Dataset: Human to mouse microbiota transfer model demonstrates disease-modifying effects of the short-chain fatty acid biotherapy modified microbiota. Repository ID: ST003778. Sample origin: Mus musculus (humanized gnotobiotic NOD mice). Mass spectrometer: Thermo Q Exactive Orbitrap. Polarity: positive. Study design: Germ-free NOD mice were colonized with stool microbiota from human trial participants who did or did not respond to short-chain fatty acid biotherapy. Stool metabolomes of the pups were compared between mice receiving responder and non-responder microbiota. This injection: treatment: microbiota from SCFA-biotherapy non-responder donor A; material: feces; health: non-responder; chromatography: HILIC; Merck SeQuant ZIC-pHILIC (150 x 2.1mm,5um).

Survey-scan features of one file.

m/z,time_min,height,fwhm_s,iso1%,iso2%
350.1232,7.61,2.6e6,10,-,-
348.1446,7.61,2.6e6,10,-,-
332.1139,7.61,1.6e6,12,-,-
557.3012,7.61,1.3e6,4,-,-
129.0549,7.62,2.3e6,7,-,-
380.1720,7.62,2.1e6,9,-,-
424.1611,7.62,1.9e6,7,-,-
302.1599,7.62,1.8e6,17,-,-
165.0552,7.62,1.7e6,7,-,-
183.0659,7.62,1.5e6,12,-,-
410.1449,7.62,1.5e6,24,-,-
243.0870,7.64,4.8e6,9,-,-
473.2153,7.64,4.3e6,5,-,-
235.1083,7.64,4.1e6,14,26,-
338.1599,7.64,4.1e6,6,-,-
364.1393,7.64,4.0e6,6,-,-
450.1764,7.64,3.4e6,8,-,-
408.1656,7.64,3.0e6,5,-,-
468.1876,7.64,2.9e6,7,-,-
302.3061,7.64,2.9e6,5,-,-
198.1133,7.64,2.8e6,9,-,-
384.1638,7.64,2.7e6,9,-,-
281.1144,7.64,2.7e6,11,-,-
378.1542,7.64,2.5e6,10,-,-
666.8808,7.64,2.3e6,12,-,-
320.1128,7.64,2.3e6,11,-,-
435.1780,7.64,2.1e6,43,-,-
320.1494,7.64,2.1e6,6,-,-
305.1498,7.64,1.9e6,9,-,-
436.1606,7.64,1.9e6,14,-,-
393.1679,7.64,1.8e6,23,-,-
480.3094,7.64,1.8e6,5,-,-
410.1806,7.64,1.8e6,6,-,-
396.1292,7.64,1.6e6,31,-,-
376.1382,7.64,1.5e6,10,-,-
478.2947,7.64,1.5e6,6,-,-
371.1582,7.64,1.4e6,7,-,-
366.2032,7.64,1.3e6,11,-,-
426.2636,7.66,5.7e6,5,39,-
279.1352,7.66,5.6e6,14,-,-
323.1238,7.66,5.4e6,5,-,-
296.1485,7.66,5.1e6,6,-,-
340.1377,7.66,5.0e6,22,-,-
196.1341,7.66,4.5e6,5,-,-
309.1433,7.66,4.4e6,11,-,-
379.1503,7.66,4.2e6,7,-,-
280.1173,7.66,4.2e6,18,-,-
154.0867,7.66,3.9e6,6,-,-
361.1401,7.66,3.6e6,9,-,-
336.2538,7.66,3.6e6,5,-,-
288.2902,7.66,3.6e6,11,-,-
354.1543,7.66,3.6e6,8,-,-
368.1699,7.66,3.6e6,7,-,-
266.1245,7.66,3.6e6,5,-,-
336.1434,7.66,3.4e6,8,-,-
287.1398,7.66,3.3e6,5,-,-
338.1224,7.66,3.2e6,28,-,-
366.1551,7.66,3.1e6,8,-,-
242.1391,7.66,3.0e6,5,-,-
288.1229,7.66,3.0e6,5,-,-
314.1591,7.66,2.8e6,24,-,-
244.1379,7.66,2.8e6,8,-,-
356.1705,7.66,2.6e6,6,-,-
394.1503,7.66,2.6e6,8,-,-
327.1075,7.66,2.5e6,14,-,-
338.1376,7.66,2.5e6,5,-,-
291.1340,7.66,2.4e6,5,-,-
479.2136,7.66,2.4e6,10,-,-
333.1453,7.66,2.3e6,10,-,-
396.1656,7.66,2.3e6,13,-,-
334.1289,7.66,2.3e6,12,-,-
307.1289,7.66,2.2e6,20,-,-
642.8702,7.66,2.2e6,18,97,-
321.1447,7.66,2.1e6,80,-,-
368.2913,7.66,2.1e6,7,-,-
389.1714,7.66,2.1e6,12,-,-
301.1189,7.66,2.0e6,10,-,-
381.1672,7.66,1.9e6,7,-,-
433.1981,7.66,1.8e6,6,-,-
251.1396,7.66,1.8e6,6,-,-
318.1338,7.66,1.8e6,14,-,-
398.1817,7.66,1.8e6,10,-,-
447.1789,7.66,1.8e6,7,-,-
302.1037,7.66,1.7e6,14,-,-
169.0977,7.66,1.7e6,8,-,-
307.1661,7.66,1.7e6,24,-,-
406.1498,7.66,1.7e6,10,-,-
451.2111,7.66,1.6e6,6,-,-
336.1930,7.66,1.6e6,14,-,-
321.1818,7.66,1.5e6,10,-,-
298.1647,7.66,1.5e6,17,-,-
359.1609,7.66,1.5e6,9,-,-
431.1833,7.66,1.4e6,7,-,-
328.2239,7.66,1.4e6,9,-,-
203.1304,7.66,1.4e6,7,-,-
405.2015,7.66,1.3e6,6,-,-
254.1141,7.66,1.3e6,22,-,-
453.1896,7.66,1.2e6,5,-,-
272.1264,7.66,1.2e6,6,-,-
331.1301,7.66,1.2e6,10,-,-
326.2695,7.67,5.8e6,6,-,-
206.1183,7.67,5.7e6,5,-,-
306.1337,7.67,5.0e6,7,-,-
460.2916,7.67,4.9e6,8,-,-
263.1397,7.67,4.8e6,14,-,-
213.1238,7.67,4.6e6,6,-,-
127.0506,7.67,4.5e6,5,-,-
212.1286,7.67,4.4e6,6,-,-
337.1758,7.67,4.4e6,8,-,-
217.1553,7.67,4.3e6,11,-,-
208.1338,7.67,4.2e6,6,-,-
258.1454,7.67,4.1e6,5,-,-
359.2300,7.67,4.1e6,5,30,-
268.1304,7.67,4.0e6,5,-,-
140.0710,7.67,4.0e6,7,-,-
264.1232,7.67,4.0e6,17,-,-
224.1286,7.67,4.0e6,9,-,-
302.2086,7.67,3.9e6,5,-,-
330.1541,7.67,3.9e6,7,-,-
262.1078,7.67,3.7e6,8,-,-
283.1288,7.67,3.6e6,7,-,-
278.1393,7.67,3.6e6,7,-,-
220.0979,7.67,3.6e6,14,-,-
238.1292,7.67,3.5e6,6,-,-
293.1496,7.67,3.4e6,7,-,-
208.0975,7.67,3.4e6,11,-,-
184.1087,7.67,3.2e6,5,-,-
246.1128,7.67,3.2e6,5,-,-
452.3139,7.67,3.2e6,7,-,-
363.1555,7.67,2.9e6,9,-,-
308.1494,7.67,2.8e6,8,-,-
310.1466,7.67,2.8e6,6,-,-
430.2664,7.67,2.8e6,5,-,-
316.1184,7.67,2.8e6,6,-,-
448.2809,7.67,2.6e6,7,-,-
124.0760,7.67,2.6e6,5,-,-
290.1391,7.67,2.5e6,8,-,-
218.1392,7.67,2.5e6,11,-,-
416.3379,7.67,2.4e6,5,-,-
347.1607,7.67,2.4e6,8,-,-
332.1983,7.67,2.4e6,7,-,-
287.1973,7.67,2.3e6,5,-,-
266.1391,7.67,2.3e6,20,-,-
188.1287,7.67,2.3e6,5,-,-
154.0979,7.67,2.3e6,5,-,-
234.1130,7.67,2.3e6,5,-,-
501.2463,7.67,2.2e6,5,-,-
330.2644,7.67,2.2e6,8,-,-
434.2575,7.67,2.2e6,7,-,-
373.2453,7.67,2.2e6,5,-,-
466.2915,7.67,2.2e6,6,-,-
310.1651,7.67,2.2e6,11,-,-
311.1969,7.67,2.2e6,5,-,-
155.0820,7.67,2.1e6,5,-,-
391.2085,7.67,2.1e6,10,-,-
298.0967,7.67,2.1e6,6,-,-
425.1930,7.67,2.1e6,13,-,-
285.1250,7.67,2.0e6,11,-,-
358.1494,7.67,2.0e6,9,-,-
337.1405,7.67,2.0e6,31,-,-
339.1922,7.67,2.0e6,7,-,-
384.2861,7.67,2.0e6,5,-,-
349.1764,7.67,2.0e6,14,-,-
299.1604,7.67,1.9e6,10,-,-
308.2589,7.67,1.9e6,7,-,-
375.1907,7.67,1.9e6,8,-,-
218.0821,7.67,1.8e6,9,-,-
256.1548,7.67,1.8e6,5,-,-
443.1612,7.67,1.7e6,7,-,-
438.1761,7.67,1.7e6,5,-,-
192.1025,7.67,1.7e6,14,-,-
419.1824,7.67,1.7e6,14,-,-
422.1446,7.67,1.6e6,17,-,-
351.1923,7.67,1.6e6,12,-,-
279.1710,7.67,1.5e6,28,-,-
249.1254,7.67,1.5e6,17,-,-
318.2033,7.67,1.4e6,6,-,-
330.2043,7.67,1.4e6,6,-,-
220.1085,7.67,1.3e6,30,-,-
232.0976,7.67,1.3e6,15,-,-
423.2238,7.67,1.2e6,10,-,-
255.1341,7.69,4.7e6,17,-,-
239.1397,7.69,4.4e6,9,-,-
325.1386,7.69,4.2e6,30,-,-
321.2176,7.69,4.0e6,10,-,-
323.1598,7.69,4.0e6,11,-,-
308.1125,7.69,3.7e6,20,-,-
274.1764,7.69,3.7e6,10,-,-
556.2987,7.69,3.6e6,13,-,-
334.2382,7.69,3.5e6,5,-,-
332.1506,7.69,3.4e6,6,-,-
360.2745,7.69,3.2e6,12,-,-
200.1400,7.69,2.6e6,6,-,-
250.1443,7.69,2.6e6,11,-,-
667.3822,7.69,2.5e6,10,-,-
280.1545,7.69,2.4e6,9,-,-
365.1712,7.69,2.4e6,11,-,-
364.2237,7.69,2.3e6,13,-,-
317.1135,7.69,2.2e6,12,-,-
288.1927,7.69,2.1e6,7,-,-
